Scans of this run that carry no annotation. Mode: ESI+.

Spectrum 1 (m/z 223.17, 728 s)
95.1305[3]
101.1249[2]
123.0840[11]
125.0925[4]
137.1810[7]
139.1420[22]
147.1329[5]
149.1384[16]
151.1862[4]
153.1193[12]
163.1979[5]
165.1510[12]
167.0482[17]
177.1940[10]
187.2256[8]
195.2115[7]
205.2291[100]
207.1062[4]

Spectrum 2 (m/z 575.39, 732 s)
447.2225[1]
515.4109[20]
556.9984[1]
558.3958[100]
559.4135[38]
566.9516[2]

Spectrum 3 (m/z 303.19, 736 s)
149.1678[6]
163.1531[4]
181.1355[9]
201.0989[5]
219.0956[4]
229.1405[13]
233.1743[22]
243.1944[15]
245.0950[5]
247.0670[11]
257.2857[15]
261.2184[4]
267.2519[5]
269.2039[9]
271.1750[46]
275.2480[10]
285.2034[100]
286.1773[9]

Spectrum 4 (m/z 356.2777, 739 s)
171.1744[1]
226.2043[1]
227.1158[100]
233.1982[4]
234.0916[6]
268.1974[1]
286.9960[1]
288.1926[1]
293.2277[1]
296.3423[1]
299.2353[2]
300.2373[4]
310.3640[4]
311.2830[5]
320.3508[5]
321.3611[2]
338.3805[31]
339.2477[71]

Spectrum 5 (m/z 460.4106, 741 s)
140.1806[10]
209.2235[1]
227.2651[1]
321.2907[27]
322.3606[1]
347.2975[5]
348.3078[89]
349.3028[7]
397.3624[1]
407.2356[1]
415.3426[1]
442.3242[2]
443.3828[3]
460.4153[100]

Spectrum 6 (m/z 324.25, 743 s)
109.1198[1]
123.1431[2]
135.1596[1]
149.0634[1]
203.1439[1]
247.1451[1]
261.3019[1]
264.3240[2]
266.3296[2]
271.2561[13]
279.0610[46]
288.2799[5]
289.2053[100]
292.3011[2]
296.1885[3]
297.1889[1]
306.2619[23]
307.2185[54]

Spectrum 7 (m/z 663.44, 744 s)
551.3887[4]
602.8013[3]
603.4538[58]
607.4091[28]
646.3989[100]
647.0864[4]
655.0330[7]

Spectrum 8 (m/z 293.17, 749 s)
109.0918[28]
123.1248[7]
127.1275[20]
149.0545[20]
165.1642[4]
167.1750[5]
193.2068[4]
195.1590[4]
209.1801[4]
219.1879[4]
235.2043[6]
237.1309[25]
247.1852[7]
257.2362[30]
261.2150[4]
265.1992[4]
274.2798[7]
275.2214[100]

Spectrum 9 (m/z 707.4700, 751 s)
646.8681[7]
647.5005[82]
677.2908[1]
690.4803[100]
691.5001[14]
698.9436[2]
707.4641[3]

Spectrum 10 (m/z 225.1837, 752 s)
95.0850[7]
97.1007[4]
109.0643[3]
109.1008[13]
113.0594[3]
123.0800[5]
123.1164[19]
127.0750[16]
137.0957[8]
137.1320[6]
141.0906[5]
151.1114[3]
155.1066[3]
179.1791[13]
189.1635[3]
197.1322[3]
207.1738[10]
225.1844[100]

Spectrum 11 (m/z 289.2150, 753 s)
109.1009[3]
135.0801[3]
145.1007[2]
149.0957[2]
151.0751[2]
161.0960[2]
163.1114[2]
165.1272[2]
167.1426[12]
215.1427[5]
215.1790[2]
217.1583[2]
229.1945[5]
233.1531[3]
243.2102[7]
253.1946[6]
271.2050[29]
289.2154[100]

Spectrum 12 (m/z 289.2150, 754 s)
85.0666[4]
147.1576[2]
149.0791[2]
151.0766[2]
165.1073[2]
167.1311[15]
201.1325[2]
205.1980[2]
215.1414[6]
217.2360[3]
227.1348[2]
229.1594[10]
233.1473[4]
243.1955[14]
247.2131[3]
253.1825[14]
261.1963[3]
271.2271[100]

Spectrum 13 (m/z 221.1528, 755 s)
81.1072[9]
99.1146[15]
109.1464[5]
111.1141[3]
123.1105[10]
125.1236[3]
133.1482[10]
137.1585[7]
147.0783[9]
149.0950[46]
151.1758[39]
161.1496[10]
163.1902[19]
165.1228[54]
175.1945[10]
179.2218[11]
193.1757[17]
203.1469[100]

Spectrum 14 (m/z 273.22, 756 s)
147.1516[3]
149.0930[9]
159.1582[3]
163.1370[7]
167.1331[4]
173.1508[5]
175.1065[4]
189.2269[3]
199.1277[7]
203.1339[5]
213.2095[4]
215.2504[3]
217.1233[100]
229.2567[4]
231.1526[9]
245.2418[10]
255.1783[88]
256.2270[4]

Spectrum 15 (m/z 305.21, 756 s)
91.0535[4]
109.1008[4]
121.1008[4]
123.1165[25]
127.0750[6]
137.1327[3]
149.0593[10]
155.1425[4]
165.0901[3]
165.1269[8]
177.0915[3]
183.1375[15]
212.2366[8]
245.1892[4]
259.2051[5]
269.1886[3]
287.2000[18]
305.2104[100]

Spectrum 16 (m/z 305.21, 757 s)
109.1268[4]
121.1189[5]
123.1614[22]
149.1168[6]
151.1018[4]
165.1677[15]
183.1508[41]
191.1503[4]
217.2167[5]
221.1092[6]
231.2329[4]
245.2222[11]
249.2852[5]
269.2167[10]
271.2052[10]
277.2780[5]
287.2307[100]
288.1906[13]

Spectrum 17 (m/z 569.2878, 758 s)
119.0501[3]
135.0356[57]
149.0577[6]
159.0841[8]
173.1230[11]
191.0858[4]
265.1375[31]
283.1593[14]
285.1597[100]
307.2487[4]
325.2165[100]
327.2322[50]
457.2580[11]
475.3190[3]
486.3621[5]
497.2248[5]
551.4486[5]
560.4979[63]

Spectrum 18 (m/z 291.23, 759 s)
109.0981[4]
133.1331[2]
149.1204[4]
151.0924[13]
165.1509[4]
169.1238[5]
199.1884[2]
207.1642[2]
209.1351[2]
215.1745[2]
217.1667[3]
229.2238[3]
231.1836[4]
235.1642[3]
245.1958[9]
249.2399[2]
255.1963[21]
273.2184[100]

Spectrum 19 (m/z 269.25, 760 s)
109.1212[35]
123.1326[30]
127.1026[36]
137.1357[20]
151.1768[7]
163.1710[12]
165.1854[6]
177.1726[11]
185.1219[10]
191.1566[15]
193.2317[6]
209.1828[7]
213.1716[10]
225.2269[9]
227.2471[11]
233.2468[100]
241.2368[7]
251.2283[64]

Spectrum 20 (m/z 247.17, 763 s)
89.0992[8]
107.0737[38]
121.1455[3]
124.1155[4]
125.1391[3]
135.0596[10]
149.1234[12]
163.1103[24]
165.1795[2]
173.2115[3]
175.2102[4]
177.1626[31]
187.2134[3]
191.1516[51]
201.1443[9]
203.1896[6]
219.2301[11]
229.1737[100]

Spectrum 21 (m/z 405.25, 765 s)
135.0661[1]
155.1179[2]
169.1333[11]
170.1411[49]
219.1239[2]
220.1072[1]
291.1936[9]
303.1809[100]
321.1914[7]
375.2508[54]

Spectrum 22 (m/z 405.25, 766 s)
169.1512[6]
170.1261[22]
303.1869[100]
331.1775[2]
375.2016[79]
375.8280[2]
387.2099[7]

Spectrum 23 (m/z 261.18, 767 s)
135.0915[6]
139.1472[4]
149.1631[12]
159.1872[4]
163.0771[7]
173.2091[4]
175.2245[4]
177.1525[20]
187.1177[8]
189.2326[4]
191.1355[60]
201.1627[7]
203.1945[10]
205.2008[10]
215.2005[9]
217.2619[5]
233.1978[7]
243.2074[100]

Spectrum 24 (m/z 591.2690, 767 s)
165.1766[1]
209.1383[2]
235.1316[5]
277.2338[3]
279.1432[2]
291.3042[1]
321.2734[2]
322.3401[2]
461.2536[8]
462.2817[5]
519.2403[11]
519.9089[2]
556.4363[2]
560.7465[2]
573.4428[38]
574.4562[75]
582.5307[100]
583.5247[3]

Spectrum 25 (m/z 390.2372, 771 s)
223.1183[4]
306.1768[100]
307.1277[17]
362.2921[6]
372.2967[1]

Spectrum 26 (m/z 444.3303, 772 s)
121.0644[34]
133.0856[52]
147.0801[6]
165.0906[49]
177.1118[10]
191.1066[1]
209.1167[23]
221.1368[1]
227.1274[8]
233.1892[15]
271.1531[6]
277.2155[32]
315.1792[100]
321.2416[3]
427.3041[10]

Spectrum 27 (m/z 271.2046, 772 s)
109.1010[4]
119.0852[2]
121.0645[7]
145.1009[8]
147.0803[4]
159.1164[2]
161.0959[7]
163.1116[5]
169.1012[3]
187.1115[7]
187.1479[2]
197.1323[5]
201.1636[3]
215.1428[14]
229.1589[2]
243.2101[5]
253.1947[11]
271.2052[100]

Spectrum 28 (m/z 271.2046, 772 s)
89.0568[8]
133.0517[10]
145.0733[13]
147.0812[14]
161.0917[13]
163.0971[8]
165.0920[29]
177.2076[12]
187.1323[8]
197.1105[9]
209.1172[12]
211.1152[8]
213.1714[10]
215.1404[65]
227.2343[13]
229.0757[14]
243.1701[32]
253.1859[100]

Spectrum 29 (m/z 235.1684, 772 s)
95.0851[2]
97.1007[3]
113.0594[2]
123.0438[3]
135.0803[4]
137.0595[4]
147.0802[4]
149.0595[4]
151.0751[16]
161.0959[6]
165.0908[21]
175.1116[4]
179.1064[10]
189.1635[2]
193.1219[4]
207.1741[3]
217.1584[8]
235.1689[100]

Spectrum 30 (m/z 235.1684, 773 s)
83.0951[13]
97.1346[22]
111.1395[9]
113.1201[14]
123.1535[9]
135.1001[7]
137.0572[20]
149.0878[7]
151.0809[47]
161.1791[11]
165.0846[61]
175.1864[10]
177.2175[6]
179.1148[47]
189.1668[13]
193.1341[23]
207.1732[22]
217.1671[100]

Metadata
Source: Homo sapiens
MS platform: LTQ Orbitrap Velos
Run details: extract: MPLEx chloroform phase (lipids); time: 36 h; treatment: mock infection; material: primary human microvascular endothelial cells; method: lipidomics, positive mode, HSS T3 column, LTQ Orbitrap Velos
Project: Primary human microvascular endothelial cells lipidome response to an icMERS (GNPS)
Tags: omics, lipidomics, MERS-CoV
